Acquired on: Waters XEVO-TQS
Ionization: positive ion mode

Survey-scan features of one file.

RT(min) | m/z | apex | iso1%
7.45 | 198.812 | 3.5e6 | -
7.45 | 134.039 | 3.4e6 | -
7.47 | 227.038 | 3.7e6 | -
7.47 | 96.276 | 3.1e6 | -
7.49 | 144.856 | 3.6e6 | -
7.49 | 144.920 | 2.9e6 | -
7.50 | 115.541 | 3.3e6 | -
7.50 | 129.878 | 2.5e6 | -
7.50 | 198.684 | 2.4e6 | -
7.52 | 98.068 | 3.8e6 | -
7.54 | 117.717 | 3.2e6 | -
7.54 | 117.461 | 2.6e6 | -
7.55 | 178.842 | 2.7e6 | -
7.57 | 198.876 | 3.8e6 | -
7.57 | 110.485 | 3.8e6 | -
7.57 | 165.273 | 3.8e6 | -
7.57 | 140.631 | 3.3e6 | -
7.57 | 59.345 | 3.1e6 | -
7.57 | 227.166 | 2.8e6 | -
7.57 | 129.814 | 2.8e6 | -
7.57 | 123.734 | 2.4e6 | -
7.59 | 143.768 | 3.4e6 | -
7.59 | 149.784 | 3.2e6 | -
7.60 | 164.249 | 3.2e6 | -
7.60 | 127.574 | 2.9e6 | -
7.60 | 226.654 | 2.8e6 | -
7.60 | 143.191 | 2.8e6 | -
7.60 | 133.911 | 2.6e6 | -
7.62 | 173.146 | 2.9e6 | -
7.62 | 282.467 | 2.7e6 | -
7.62 | 98.196 | 2.7e6 | -
7.64 | 140.695 | 3.8e6 | -
7.64 | 116.181 | 3.5e6 | -
7.64 | 226.910 | 3.4e6 | -
7.64 | 119.126 | 3.0e6 | -
7.64 | 218.846 | 3.0e6 | -
7.64 | 143.576 | 2.9e6 | -
7.64 | 115.669 | 2.8e6 | -
7.64 | 172.954 | 2.6e6 | -
7.65 | 142.679 | 3.5e6 | -
7.65 | 301.284 | 3.3e6 | -
7.65 | 145.240 | 3.2e6 | -
7.65 | 141.399 | 3.2e6 | -
7.65 | 149.976 | 2.8e6 | -
7.67 | 150.104 | 3.5e6 | -
7.67 | 143.896 | 3.5e6 | -
7.67 | 140.375 | 3.4e6 | -
7.67 | 143.127 | 3.2e6 | -
7.69 | 199.004 | 2.9e6 | -
7.69 | 141.143 | 2.3e6 | -
7.70 | 159.257 | 3.6e6 | -
7.70 | 117.653 | 3.3e6 | -
7.70 | 198.812 | 2.9e6 | -
7.72 | 60.561 | 3.3e6 | -
7.72 | 198.684 | 2.9e6 | -
7.74 | 143.960 | 3.3e6 | -
7.74 | 87.763 | 3.1e6 | -
7.74 | 219.038 | 2.4e6 | -
7.75 | 149.656 | 3.6e6 | -
7.75 | 283.171 | 2.6e6 | -
7.77 | 161.497 | 3.8e6 | -
7.77 | 149.272 | 3.4e6 | -
7.77 | 130.006 | 2.4e6 | -
7.79 | 150.040 | 3.6e6 | -
7.82 | 111.317 | 2.5e6 | -
7.84 | 163.289 | 3.3e6 | -
7.84 | 118.293 | 2.6e6 | -
7.85 | 123.734 | 3.7e6 | -
7.85 | 172.954 | 2.9e6 | -
7.85 | 127.510 | 2.6e6 | -
7.87 | 173.146 | 3.6e6 | -
7.87 | 144.024 | 3.3e6 | -
7.90 | 144.856 | 3.7e6 | -
7.90 | 145.048 | 3.6e6 | -
7.90 | 140.823 | 3.4e6 | -
7.90 | 142.295 | 3.1e6 | -
7.90 | 140.695 | 2.9e6 | -
7.92 | 121.302 | 3.3e6 | -
7.92 | 144.792 | 3.2e6 | -
7.94 | 193.179 | 3.5e6 | -
7.94 | 129.750 | 2.8e6 | -
7.94 | 176.410 | 2.8e6 | -
7.94 | 133.783 | 2.6e6 | -
7.95 | 98.132 | 3.7e6 | -
7.95 | 143.703 | 3.7e6 | -
7.95 | 227.166 | 3.2e6 | -
7.95 | 145.112 | 3.2e6 | -
7.97 | 118.229 | 3.4e6 | -
7.97 | 87.891 | 3.2e6 | -
7.97 | 60.561 | 3.0e6 | -
7.97 | 115.669 | 3.0e6 | -
7.99 | 198.812 | 3.7e6 | -
7.99 | 227.230 | 3.3e6 | -
7.99 | 123.478 | 3.0e6 | -
7.99 | 117.461 | 2.8e6 | -
8.00 | 193.243 | 3.6e6 | -
8.00 | 164.377 | 3.6e6 | -
8.00 | 140.951 | 3.3e6 | -
8.00 | 98.324 | 3.1e6 | -
8.00 | 117.589 | 3.0e6 | -
8.00 | 129.878 | 2.9e6 | -
8.04 | 111.317 | 3.4e6 | -
8.04 | 104.148 | 2.9e6 | -
8.04 | 87.635 | 2.8e6 | -
8.05 | 180.378 | 3.7e6 | -
8.05 | 150.104 | 3.3e6 | -
8.05 | 173.082 | 3.3e6 | -
8.05 | 115.797 | 3.2e6 | -
8.05 | 116.117 | 3.2e6 | -
8.05 | 172.890 | 3.1e6 | -
8.05 | 128.278 | 3.0e6 | -
8.05 | 199.004 | 2.8e6 | -
8.05 | 87.379 | 2.7e6 | -
8.05 | 159.577 | 2.7e6 | -
8.07 | 150.168 | 3.5e6 | -
8.07 | 144.600 | 3.2e6 | -
8.07 | 140.567 | 2.5e6 | -
8.09 | 59.345 | 3.6e6 | -
8.09 | 218.974 | 3.3e6 | -
8.09 | 149.784 | 2.9e6 | -
8.09 | 170.778 | 2.2e6 | -
8.10 | 163.417 | 3.3e6 | -
8.10 | 198.748 | 3.2e6 | -
8.10 | 162.393 | 3.1e6 | -
8.12 | 192.539 | 3.0e6 | -
8.12 | 97.556 | 2.9e6 | -
8.14 | 161.561 | 3.4e6 | -
8.14 | 99.284 | 2.9e6 | -
8.14 | 218.910 | 2.9e6 | -
8.14 | 84.627 | 2.7e6 | -
8.15 | 102.036 | 3.1e6 | -
8.15 | 163.353 | 2.8e6 | -
8.17 | 97.684 | 3.6e6 | -
8.17 | 199.068 | 3.6e6 | -
8.17 | 143.832 | 3.2e6 | -
8.17 | 85.075 | 2.6e6 | -
8.19 | 127.766 | 3.8e6 | -
8.19 | 98.196 | 3.3e6 | -
8.19 | 149.976 | 3.1e6 | -
8.19 | 159.321 | 2.5e6 | -
8.20 | 282.659 | 3.6e6 | -
8.20 | 149.656 | 3.0e6 | -
8.20 | 199.132 | 2.5e6 | -
8.22 | 118.229 | 3.5e6 | -
8.24 | 98.132 | 3.8e6 | -
8.24 | 117.653 | 3.6e6 | -
8.24 | 193.820 | 3.3e6 | -
8.25 | 160.089 | 3.7e6 | -
8.25 | 226.654 | 2.7e6 | -
8.25 | 278.818 | 2.4e6 | -
8.27 | 150.104 | 3.5e6 | -
8.27 | 61.201 | 2.7e6 | -
8.29 | 145.176 | 3.7e6 | -
8.29 | 60.561 | 3.1e6 | -
8.29 | 130.198 | 3.1e6 | -
8.30 | 140.759 | 3.7e6 | -
8.30 | 198.684 | 3.3e6 | -
8.30 | 97.236 | 3.1e6 | -
8.30 | 140.951 | 3.0e6 | -
8.30 | 103.700 | 2.6e6 | -
8.32 | 127.574 | 3.0e6 | -
8.32 | 149.592 | 2.7e6 | -
8.32 | 227.294 | 2.5e6 | -
8.34 | 227.166 | 3.7e6 | -
8.34 | 218.974 | 3.4e6 | -
8.34 | 96.276 | 3.3e6 | -
8.34 | 118.998 | 3.2e6 | -
8.34 | 218.654 | 3.0e6 | -
8.34 | 144.152 | 3.0e6 | -
8.34 | 164.249 | 2.7e6 | -
8.34 | 159.833 | 2.3e6 | -
8.35 | 124.182 | 3.6e6 | -
8.35 | 161.369 | 3.5e6 | -
8.35 | 149.912 | 3.5e6 | -
8.35 | 191.003 | 3.1e6 | -
8.35 | 172.826 | 3.0e6 | -
8.35 | 87.827 | 2.9e6 | -
8.37 | 198.940 | 3.7e6 | -
8.37 | 144.536 | 3.4e6 | -
8.37 | 172.634 | 2.6e6 | -
8.39 | 164.377 | 3.3e6 | -
8.39 | 121.302 | 3.1e6 | -
8.39 | 117.589 | 3.0e6 | -
8.39 | 85.011 | 2.9e6 | -
8.40 | 98.324 | 3.1e6 | -
8.40 | 60.497 | 3.0e6 | -
8.40 | 115.797 | 2.9e6 | -
8.42 | 226.782 | 3.6e6 | -
8.42 | 159.257 | 3.0e6 | -
8.47 | 143.576 | 2.8e6 | -
8.49 | 282.659 | 3.5e6 | -
8.49 | 144.088 | 3.2e6 | -
8.49 | 116.053 | 3.1e6 | -
8.49 | 87.699 | 2.7e6 | -
8.50 | 149.848 | 3.2e6 | -
8.50 | 173.082 | 3.1e6 | -
8.50 | 133.783 | 3.1e6 | -
8.52 | 145.112 | 3.7e6 | -
8.52 | 129.942 | 3.4e6 | -
8.52 | 149.976 | 3.3e6 | -
8.52 | 227.038 | 2.9e6 | -
8.54 | 150.040 | 3.2e6 | -
8.54 | 141.079 | 3.1e6 | -
8.56 | 200.220 | 3.1e6 | -
8.56 | 132.759 | 2.8e6 | -
8.56 | 198.812 | 2.7e6 | -
8.56 | 142.295 | 2.5e6 | -
8.57 | 140.631 | 2.9e6 | -
8.59 | 99.284 | 3.3e6 | -
8.59 | 127.574 | 3.0e6 | -
8.59 | 227.166 | 2.5e6 | -
8.59 | 149.592 | 2.4e6 | -
8.61 | 115.925 | 3.4e6 | -
8.61 | 140.951 | 3.3e6 | -
8.61 | 128.278 | 3.2e6 | -
8.61 | 140.887 | 2.7e6 | -
8.61 | 190.747 | 2.5e6 | -
8.62 | 140.695 | 3.7e6 | -
8.62 | 128.214 | 3.4e6 | -
8.62 | 130.006 | 2.8e6 | -
8.62 | 129.814 | 2.8e6 | -
8.62 | 118.678 | 2.6e6 | -
8.64 | 192.539 | 3.7e6 | -
8.66 | 58.449 | 3.3e6 | -
8.66 | 144.024 | 2.9e6 | -
8.67 | 278.754 | 3.6e6 | -
8.67 | 144.792 | 3.4e6 | -
8.67 | 163.289 | 3.4e6 | -
8.67 | 143.768 | 3.2e6 | -
8.67 | 218.974 | 3.2e6 | -
8.67 | 59.345 | 3.2e6 | -
8.67 | 103.892 | 2.7e6 | -
8.69 | 119.318 | 3.7e6 | -
8.69 | 159.257 | 3.1e6 | -
8.71 | 97.748 | 3.2e6 | -
8.71 | 150.104 | 3.0e6 | -
8.72 | 129.686 | 3.7e6 | -
8.72 | 282.467 | 3.2e6 | -
8.72 | 140.567 | 2.9e6 | -
8.74 | 149.272 | 3.0e6 | -
8.76 | 226.718 | 3.0e6 | -
8.76 | 97.620 | 2.8e6 | -
8.76 | 60.497 | 2.2e6 | -
8.77 | 193.820 | 3.3e6 | -
8.77 | 88.019 | 3.1e6 | -
8.77 | 143.703 | 2.6e6 | -
8.77 | 112.789 | 2.5e6 | -
8.79 | 140.375 | 3.6e6 | -
8.79 | 110.485 | 2.5e6 | -
8.81 | 161.497 | 3.6e6 | -
8.81 | 117.717 | 3.5e6 | -
8.81 | 60.561 | 3.5e6 | -
8.81 | 199.004 | 3.2e6 | -
8.81 | 142.487 | 3.2e6 | -
8.81 | 104.084 | 2.8e6 | -
8.82 | 301.220 | 3.4e6 | -
8.82 | 149.848 | 2.9e6 | -
8.84 | 101.908 | 3.6e6 | -
8.84 | 111.317 | 3.6e6 | -
8.84 | 145.048 | 3.4e6 | -
8.84 | 58.449 | 3.1e6 | -
8.84 | 199.132 | 2.9e6 | -
8.84 | 173.018 | 2.9e6 | -
8.84 | 130.006 | 2.6e6 | -
8.84 | 118.998 | 2.2e6 | -
8.86 | 141.015 | 2.9e6 | -
8.86 | 278.690 | 2.8e6 | -
8.86 | 149.528 | 2.7e6 | -
8.87 | 128.278 | 3.5e6 | -
8.87 | 147.672 | 2.4e6 | -
8.89 | 148.376 | 3.3e6 | -
8.89 | 131.927 | 2.8e6 | -
8.91 | 115.925 | 3.7e6 | -
8.91 | 98.196 | 3.7e6 | -
8.91 | 143.063 | 3.0e6 | -
8.92 | 140.759 | 3.8e6 | -
8.92 | 218.910 | 3.3e6 | -
8.92 | 112.917 | 3.1e6 | -
8.94 | 164.249 | 3.2e6 | -
8.96 | 218.974 | 2.9e6 | -
8.97 | 198.940 | 3.5e6 | -
8.97 | 145.176 | 3.3e6 | -
8.99 | 141.399 | 3.2e6 | -
9.01 | 149.656 | 3.2e6 | -
9.01 | 219.038 | 3.0e6 | -
9.02 | 218.717 | 3.2e6 | -
9.02 | 219.102 | 2.5e6 | -
9.04 | 198.812 | 3.5e6 | -
9.04 | 118.229 | 2.9e6 | -
9.04 | 88.019 | 2.9e6 | -
9.06 | 149.976 | 3.6e6 | -
9.06 | 198.620 | 3.2e6 | -
9.07 | 200.220 | 3.6e6 | -
9.07 | 140.887 | 3.2e6 | -
9.09 | 199.388 | 3.5e6 | -
9.09 | 226.782 | 3.4e6 | -
9.09 | 198.876 | 3.3e6 | -
9.09 | 130.006 | 3.1e6 | -
9.09 | 163.353 | 3.0e6 | -
9.09 | 112.789 | 2.8e6 | -
9.09 | 194.012 | 2.6e6 | -
9.11 | 161.561 | 3.6e6 | -
9.11 | 282.531 | 3.4e6 | -
9.11 | 60.561 | 3.3e6 | -
9.11 | 149.592 | 3.1e6 | -
9.12 | 124.182 | 3.6e6 | -
9.12 | 140.951 | 3.3e6 | -
9.12 | 121.302 | 3.2e6 | -
9.12 | 110.485 | 3.2e6 | -
9.12 | 181.275 | 3.0e6 | -
9.14 | 99.860 | 3.1e6 | -
9.14 | 133.655 | 2.9e6 | -
9.14 | 150.168 | 2.6e6 | -
9.14 | 99.284 | 2.5e6 | -
9.14 | 103.892 | 2.4e6 | -
9.16 | 150.040 | 3.2e6 | -
9.16 | 129.942 | 3.1e6 | -
9.16 | 300.388 | 3.0e6 | -
9.16 | 141.079 | 2.8e6 | -
9.17 | 142.295 | 3.2e6 | -
9.17 | 143.896 | 3.0e6 | -
9.19 | 98.324 | 3.4e6 | -
9.19 | 88.083 | 3.0e6 | -
9.19 | 190.939 | 2.9e6 | -
9.19 | 84.947 | 2.5e6 | -
9.21 | 97.556 | 3.4e6 | -
9.21 | 61.201 | 3.1e6 | -
9.22 | 128.278 | 3.7e6 | -
9.22 | 133.911 | 3.1e6 | -
9.22 | 227.294 | 2.6e6 | -
9.24 | 227.230 | 3.5e6 | -
9.26 | 143.255 | 3.0e6 | -
9.26 | 283.363 | 2.7e6 | -
9.26 | 87.891 | 2.5e6 | -
9.27 | 142.487 | 3.7e6 | -
9.27 | 104.020 | 3.2e6 | -
9.31 | 278.754 | 3.4e6 | -
9.31 | 118.229 | 2.4e6 | -
9.32 | 218.782 | 3.5e6 | -
9.32 | 59.345 | 3.3e6 | -
9.34 | 199.452 | 3.3e6 | -
9.34 | 99.284 | 3.2e6 | -
9.34 | 115.989 | 2.7e6 | -
9.36 | 163.417 | 3.5e6 | -
9.36 | 178.906 | 3.1e6 | -
9.36 | 148.376 | 3.1e6 | -
9.36 | 116.117 | 2.9e6 | -
9.36 | 133.911 | 2.9e6 | -
9.36 | 159.769 | 2.7e6 | -
9.37 | 58.449 | 3.6e6 | -
9.37 | 129.942 | 3.3e6 | -
9.37 | 127.574 | 3.2e6 | -
9.37 | 159.897 | 3.2e6 | -
9.37 | 143.127 | 3.0e6 | -
9.37 | 85.075 | 2.8e6 | -
9.37 | 117.461 | 2.6e6 | -
9.37 | 87.955 | 2.3e6 | -
9.39 | 180.378 | 3.6e6 | -
9.39 | 123.734 | 3.4e6 | -
9.41 | 164.249 | 3.7e6 | -
9.41 | 183.451 | 3.4e6 | -
9.41 | 141.399 | 3.3e6 | -
9.41 | 142.551 | 3.0e6 | -
9.42 | 150.104 | 3.8e6 | -
9.42 | 144.088 | 3.4e6 | -
9.44 | 159.257 | 3.7e6 | -
9.44 | 218.846 | 3.2e6 | -
9.44 | 141.015 | 3.2e6 | -
9.44 | 218.910 | 2.9e6 | -
9.44 | 133.655 | 2.6e6 | -
9.44 | 145.240 | 2.5e6 | -
9.46 | 149.592 | 3.6e6 | -
9.46 | 142.423 | 2.7e6 | -
9.47 | 140.887 | 3.3e6 | -
9.47 | 115.669 | 3.1e6 | -
9.49 | 142.295 | 3.5e6 | -
9.49 | 119.318 | 3.5e6 | -
9.49 | 140.759 | 3.5e6 | -
9.49 | 150.232 | 3.3e6 | -
9.49 | 144.664 | 3.1e6 | -
9.49 | 61.201 | 2.8e6 | -
9.51 | 278.626 | 3.7e6 | -
9.51 | 124.118 | 3.7e6 | -
9.51 | 227.038 | 3.5e6 | -
9.51 | 144.920 | 3.3e6 | -
9.51 | 111.317 | 3.2e6 | -
9.51 | 88.083 | 3.0e6 | -
9.51 | 227.230 | 3.0e6 | -
9.52 | 96.276 | 3.6e6 | -
9.52 | 142.615 | 3.5e6 | -
9.56 | 143.191 | 3.1e6 | -
9.57 | 173.082 | 3.7e6 | -
9.57 | 163.289 | 3.6e6 | -
9.57 | 117.589 | 3.4e6 | -
9.57 | 142.551 | 3.4e6 | -
9.57 | 110.485 | 3.2e6 | -
9.57 | 87.379 | 3.0e6 | -
9.57 | 183.387 | 3.0e6 | -
9.57 | 159.257 | 2.9e6 | -
9.59 | 100.052 | 3.2e6 | -
